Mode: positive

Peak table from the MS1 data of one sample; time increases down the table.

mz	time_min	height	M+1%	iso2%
279.907	11.38	4.7e3	-	-
219.008	11.39	5.9e3	-	-
257.979	11.41	8.9e3	-	-
279.910	11.43	4.0e3	-	-
255.945	11.46	8.9e3	-	-
88.954	11.50	2.4e4	-	-
198.941	11.50	1.4e4	-	-
299.047	11.50	1.2e4	-	-
77.038	11.50	1.1e4	-	-
498.806	11.50	9.3e3	-	-
350.834	11.50	8.6e3	-	-
100.113	11.50	8.4e3	-	-
404.936	11.50	7.5e3	-	-
220.875	11.50	7.0e3	-	-
297.925	11.50	5.8e3	-	-
325.915	11.51	4.0e3	-	-
273.951	11.52	2.5e4	-	-
274.961	11.53	4.0e3	-	-
255.942	11.53	9.5e3	-	-
158.027	11.54	2.4e4	-	-
279.092	11.55	5.3e3	-	-
273.955	11.56	2.6e4	-	-
298.040	11.57	5.2e3	-	-
255.942	11.60	9.0e3	-	-
219.005	11.61	4.7e3	-	-
254.997	11.62	4.8e3	-	-
255.945	11.62	9.1e3	-	-
298.044	11.64	5.4e3	-	-
298.040	11.65	4.7e3	-	-
274.961	11.65	3.9e3	-	-
274.965	11.66	3.9e3	-	-
257.979	11.66	1.0e4	-	-
219.005	11.68	4.9e3	-	-
255.942	11.69	9.0e3	-	-
236.942	11.73	3.8e3	-	-
255.000	11.73	4.8e3	-	-
274.965	11.77	3.8e3	-	-
257.975	11.79	1.1e4	-	-
274.961	11.83	4.0e3	-	-
257.979	11.83	1.2e4	-	-
257.975	11.87	1.2e4	-	-
274.965	11.87	4.1e3	-	-
255.000	11.88	4.6e3	-	-
257.979	11.93	1.1e4	-	-
236.942	11.97	3.8e3	-	-
